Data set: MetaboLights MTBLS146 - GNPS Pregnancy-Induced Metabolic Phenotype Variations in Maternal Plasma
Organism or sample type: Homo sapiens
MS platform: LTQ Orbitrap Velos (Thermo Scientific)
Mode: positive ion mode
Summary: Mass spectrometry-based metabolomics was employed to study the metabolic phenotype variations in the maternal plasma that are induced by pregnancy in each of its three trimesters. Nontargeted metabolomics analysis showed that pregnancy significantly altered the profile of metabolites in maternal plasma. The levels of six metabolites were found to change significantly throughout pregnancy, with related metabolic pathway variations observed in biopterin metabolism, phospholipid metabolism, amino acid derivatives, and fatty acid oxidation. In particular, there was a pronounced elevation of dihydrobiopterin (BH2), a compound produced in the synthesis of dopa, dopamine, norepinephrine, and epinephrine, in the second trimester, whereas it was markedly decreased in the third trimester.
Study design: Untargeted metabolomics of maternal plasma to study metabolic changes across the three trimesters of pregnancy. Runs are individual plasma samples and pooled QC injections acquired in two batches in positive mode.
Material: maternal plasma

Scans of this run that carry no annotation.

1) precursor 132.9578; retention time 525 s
LOW ABUNDANCE [0-8%]: 90.0715,91.1084,96.9817,103.1318,114.1288,115.0801,119.0685 | LESS ABUNDANT [8-33%]: 88.0662,105.0716 | ABUNDANT [33-100%]: 87.1048,88.9750,101.0534

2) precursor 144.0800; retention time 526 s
LOW ABUNDANCE [0-8%]: 60.0278,71.0937,85.0228,86.0553,97.0564,100.0673,109.0417,111.1494,113.0710,115.1547,121.1409,125.0957,127.9397,129.0622,138.0659 | LESS ABUNDANT [8-33%]: 84.1070,101.0362,102.0660,117.1107,126.1208 | ABUNDANT [33-100%]: 98.1368,112.1061,127.0352

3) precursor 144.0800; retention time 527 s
LOW ABUNDANCE [0-8%]: 71.0415,87.1057,100.0241,109.0939,113.1214,115.0636,125.0379 | LESS ABUNDANT [8-33%]: 101.1000,116.0996 | ABUNDANT [33-100%]: 117.0832,126.1115,127.1103

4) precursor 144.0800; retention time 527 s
LOW ABUNDANCE [0-8%]: 85.1188,88.1206,102.0708,115.1102,118.0996 | LESS ABUNDANT [8-33%]: 99.1186,101.0802,116.0951,117.1474,126.0770 | ABUNDANT [33-100%]: 98.1209,127.0684

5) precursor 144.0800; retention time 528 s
LOW ABUNDANCE [0-8%]: 74.0993,85.0955,88.0087,101.0086,103.0084,108.0320,115.0610 | LESS ABUNDANT [8-33%]: 84.0908,99.1282,116.1179,126.0759 | ABUNDANT [33-100%]: 117.0737,127.1677

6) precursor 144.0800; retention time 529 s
LOW ABUNDANCE [0-8%]: 74.0225,102.0234,111.1468,115.1228,116.0942,118.0246,128.0406,129.0752 | LESS ABUNDANT [8-33%]: 84.0706,85.0225,88.1233,101.0693,114.1176 | ABUNDANT [33-100%]: 99.0849,112.1405,117.1373,127.1444

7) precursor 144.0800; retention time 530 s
LOW ABUNDANCE [0-8%]: 85.0447,86.1089,88.1121,101.0240,116.0858,128.0840 | LESS ABUNDANT [8-33%]: 117.1352,126.0685 | ABUNDANT [33-100%]: 112.1023,127.0839

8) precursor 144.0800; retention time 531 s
LOW ABUNDANCE [0-8%]: 69.9773,88.0827,91.0655,99.9689,101.0086,108.9827,116.1488,130.0873 | LESS ABUNDANT [8-33%]: 126.0863 | ABUNDANT [33-100%]: 127.1207

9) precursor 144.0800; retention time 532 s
LOW ABUNDANCE [0-8%]: 111.1491,113.9663,126.0886,129.0751 | LESS ABUNDANT [8-33%]: 84.0977,100.9398,112.0289,116.1010,117.0903 | ABUNDANT [33-100%]: 127.0518

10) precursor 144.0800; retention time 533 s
LOW ABUNDANCE [0-8%]: 85.0008,87.8623,100.0903,101.0402,108.9365,115.1135,126.0852,128.1118,130.1000 | LESS ABUNDANT [8-33%]: 84.1207,98.1104,112.1431 | ABUNDANT [33-100%]: 99.0959,127.1437

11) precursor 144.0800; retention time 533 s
LOW ABUNDANCE [0-8%]: 101.0871,102.0289,111.0882,112.9911,115.0383,116.0567,118.1044,129.1732 | LESS ABUNDANT [8-33%]: 99.1366,112.1092,117.1366 | ABUNDANT [33-100%]: 127.1075

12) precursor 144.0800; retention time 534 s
LOW ABUNDANCE [0-8%]: 56.9774,60.0908,96.0071,101.0017,103.1203,111.0757,113.0939,114.9659,126.0739,128.0914 | LESS ABUNDANT [8-33%]: 98.1256,112.0688,117.1504 | ABUNDANT [33-100%]: 99.0982,127.0703

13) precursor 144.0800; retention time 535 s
LOW ABUNDANCE [0-8%]: 70.0276,101.1350,102.1067,113.1157,116.0783 | LESS ABUNDANT [8-33%]: 84.0812,99.0512,112.1428,117.1138 | ABUNDANT [33-100%]: 127.0756

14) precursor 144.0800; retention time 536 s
LOW ABUNDANCE [0-8%]: 85.1087,88.0394,99.9932,100.9845,102.0826,103.0066,118.0698,128.0780 | LESS ABUNDANT [8-33%]: 84.1127,98.0145,112.0977,116.1466,117.1068 | ABUNDANT [33-100%]: 99.0525,127.1341

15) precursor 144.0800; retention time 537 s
LOW ABUNDANCE [0-8%]: 102.0890,102.9963,109.1426,115.0397,131.1353 | ABUNDANT [33-100%]: 127.0739

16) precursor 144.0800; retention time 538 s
LOW ABUNDANCE [0-8%]: 85.0390,88.0890,100.1021,101.1007,109.0724,113.0941,115.1415,118.1529,128.0939,129.0786 | LESS ABUNDANT [8-33%]: 98.1190,99.0482,116.0707,126.1525 | ABUNDANT [33-100%]: 112.1145,127.0333

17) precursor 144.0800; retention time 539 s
LOW ABUNDANCE [0-8%]: 85.1065,100.0447,101.1146,111.1461,113.1218,116.1206 | LESS ABUNDANT [8-33%]: 99.0778,112.1009 | ABUNDANT [33-100%]: 127.0065

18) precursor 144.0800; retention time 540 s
LOW ABUNDANCE [0-8%]: 85.1067,88.1156,100.0624,109.0941,113.0301,115.0730,117.1246,127.9123 | LESS ABUNDANT [8-33%]: 98.1352,99.1039,101.0359,126.0733 | ABUNDANT [33-100%]: 127.0618

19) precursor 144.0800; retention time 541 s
LOW ABUNDANCE [0-8%]: 85.0851,86.0505,100.9958,102.0887,109.0540,111.1247,113.0188,115.0916,128.0896,129.1083,130.0842 | LESS ABUNDANT [8-33%]: 98.0882,99.0382,116.1378,126.0980 | ABUNDANT [33-100%]: 112.0664,127.0739

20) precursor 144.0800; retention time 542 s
LOW ABUNDANCE [0-8%]: 85.0432,88.1037,100.0868,101.0759,102.0828,109.0921,111.1094,113.1547,114.0617,115.0727,117.0642,127.9928 | LESS ABUNDANT [8-33%]: 84.0941,98.1343,99.0819,112.0770,116.1306,126.0569 | ABUNDANT [33-100%]: 127.1231

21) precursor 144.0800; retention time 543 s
LOW ABUNDANCE [0-8%]: 85.1119,100.1388,101.0233,109.1247,111.1410,113.0450,114.1064,115.1240,117.1531,128.0929 | LESS ABUNDANT [8-33%]: 84.1129,98.1172,99.0636,112.1071,116.1172,126.1291 | ABUNDANT [33-100%]: 127.0723

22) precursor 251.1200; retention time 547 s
LOW ABUNDANCE [0-8%]: 175.1418,190.9462,193.2490,195.0884,206.1245,207.0052,209.0653,215.2486,220.9778,236.9045 | LESS ABUNDANT [8-33%]: 205.0163,218.9684,233.1451 | ABUNDANT [33-100%]: 222.9997

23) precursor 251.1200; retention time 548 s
LOW ABUNDANCE [0-8%]: 161.1106,175.0537,190.9998,193.1085,206.1501,206.9938,208.9921,221.0208,237.0542 | LESS ABUNDANT [8-33%]: 204.9639,218.9655,233.1198 | ABUNDANT [33-100%]: 223.0030

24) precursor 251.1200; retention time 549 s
LOW ABUNDANCE [0-8%]: 163.1802,167.2043,175.0587,191.0367,195.1762,204.9621,206.1540,207.0305,209.1292,221.2820,237.1025 | LESS ABUNDANT [8-33%]: 218.9931,233.1768 | ABUNDANT [33-100%]: 223.0184

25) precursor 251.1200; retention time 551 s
LOW ABUNDANCE [0-8%]: 191.0575,193.2115,194.1606,204.9922,206.1914,207.1381,209.0364,215.2226,236.9812 | LESS ABUNDANT [8-33%]: 219.0193,233.1417 | ABUNDANT [33-100%]: 223.0181

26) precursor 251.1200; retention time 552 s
LOW ABUNDANCE [0-8%]: 175.0828,179.0865,191.0191,193.1948,195.1933,206.0979,206.9977,208.2570,209.1525,215.2488,221.1884,237.0641 | LESS ABUNDANT [8-33%]: 204.9335,218.9805,233.1260 | ABUNDANT [33-100%]: 223.0290

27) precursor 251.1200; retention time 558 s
LOW ABUNDANCE [0-8%]: 167.1527,179.0524,191.0285,193.1148,195.0169,206.1123,206.9903,209.0475,215.2609,221.0294,237.1793 | LESS ABUNDANT [8-33%]: 205.0027,219.0136,233.1102 | ABUNDANT [33-100%]: 223.0184

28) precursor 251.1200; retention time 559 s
LOW ABUNDANCE [0-8%]: 146.9895,178.8977,188.8966,190.9616,206.1429,206.9648,209.0039,215.1064,220.9945,236.8892 | LESS ABUNDANT [8-33%]: 204.9797,218.9854,233.0626 | ABUNDANT [33-100%]: 222.9822

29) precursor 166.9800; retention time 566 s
LOW ABUNDANCE [0-8%]: 79.0990,105.0586,107.1484,120.0840,123.0695,125.0988,133.0960,137.0460,139.0718,148.1625,150.0819,152.9871 | LESS ABUNDANT [8-33%]: 121.1373,149.0602 | ABUNDANT [33-100%]: 134.9906

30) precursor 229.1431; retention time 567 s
LOW ABUNDANCE [0-8%]: 71.0943,101.1344,111.0996,141.1821,173.1040,182.9884,184.9962,186.0043,187.1406,199.0632,201.0912,213.2578,214.1650 | LESS ABUNDANT [8-33%]: 193.1329,197.0558 | ABUNDANT [33-100%]: 129.1024,147.1083,211.1164

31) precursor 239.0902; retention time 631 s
LOW ABUNDANCE [0-8%]: 131.1480,207.1075,211.0042,220.1875 | ABUNDANT [33-100%]: 179.0737,193.0672,221.0771

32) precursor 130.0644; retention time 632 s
LOW ABUNDANCE [0-8%]: 60.0171,85.0560,96.0860,97.0507,103.1355 | LESS ABUNDANT [8-33%]: 86.0241,87.0552,88.0742,98.1138,112.0532 | ABUNDANT [33-100%]: 84.0645,102.1114

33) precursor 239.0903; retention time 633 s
LOW ABUNDANCE [0-8%]: 157.1191,197.0055,207.0482,211.1112 | ABUNDANT [33-100%]: 179.0853,193.0555,221.0856

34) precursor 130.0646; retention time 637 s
LOW ABUNDANCE [0-8%]: 70.1042,99.1345,101.1296,103.0999,114.0839,115.0666,116.8805 | LESS ABUNDANT [8-33%]: 85.0509,86.0528,87.0837,88.0982,98.0989,102.1406,113.1080 | ABUNDANT [33-100%]: 84.0849

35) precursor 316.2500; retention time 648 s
LOW ABUNDANCE [0-8%]: 137.1681,144.1446,153.1235,154.1856,173.1673,255.2009,283.2251,287.2250,288.2708,297.2477,298.2531 | LESS ABUNDANT [8-33%]: 155.1848,256.2975 | ABUNDANT [33-100%]: 257.2329

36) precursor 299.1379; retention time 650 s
LOW ABUNDANCE [0-8%]: 196.1554,197.1304,198.1548,210.1699,211.1643,212.1534,222.1189,223.2457,225.1974,226.1979,227.2205,236.1854,238.2316,241.2249,253.2485,256.2162,264.1823,266.1914,267.2259,269.2209,272.2409,281.2454,283.2391,285.2839 | LESS ABUNDANT [8-33%]: 239.2000,240.1781,254.2153,255.2172,257.2214,282.2113,284.1858 | ABUNDANT [33-100%]: 271.2230

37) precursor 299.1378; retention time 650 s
LOW ABUNDANCE [0-8%]: 183.1544,196.1451,197.1407,198.1405,210.2098,211.1635,212.1496,222.1530,223.1665,225.1605,226.1689,227.1917,230.2544,236.2051,238.1881,241.2224,252.1618,253.2239,256.2021,258.2072,264.2193,267.1962,269.2231,270.3264,272.1924,281.2519,283.2007,285.2227 | LESS ABUNDANT [8-33%]: 239.1749,240.1919,254.2243,255.2344,257.2105,282.2019,284.1975 | ABUNDANT [33-100%]: 271.2162

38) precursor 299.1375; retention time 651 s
LOW ABUNDANCE [0-8%]: 183.0965,196.1850,197.1069,198.1165,199.1136,210.1617,211.1317,212.1647,222.1820,223.1247,225.1472,227.1540,229.2562,236.1760,238.1904,241.1706,252.1861,253.1778,256.2036,258.1294,267.1984,269.2447,270.1962,281.2464,283.2925,285.1622 | LESS ABUNDANT [8-33%]: 226.1244,239.1937,240.1673,254.1765,255.2394,257.1974,272.1955,282.1936,284.1866 | ABUNDANT [33-100%]: 271.2151

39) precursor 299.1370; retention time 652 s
LOW ABUNDANCE [0-8%]: 196.0928,197.0535,198.1025,199.2509,210.1171,211.0990,212.1138,213.1198,222.1739,224.1253,225.1223,227.1573,236.1586,238.1458,241.1288,252.1541,253.1906,256.2007,258.1358,264.1689,266.2314,269.2078,270.1952,281.2064,283.1743,285.1507 | LESS ABUNDANT [8-33%]: 226.1351,239.1502,240.1286,254.1967,255.2222,257.1726,272.1928,282.2068,284.1502 | ABUNDANT [33-100%]: 271.1905

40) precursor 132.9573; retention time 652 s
LOW ABUNDANCE [0-8%]: 88.0947,90.0009,103.0520,106.1362,119.1012 | LESS ABUNDANT [8-33%]: 87.0969 | ABUNDANT [33-100%]: 88.9825,101.0082,105.1021
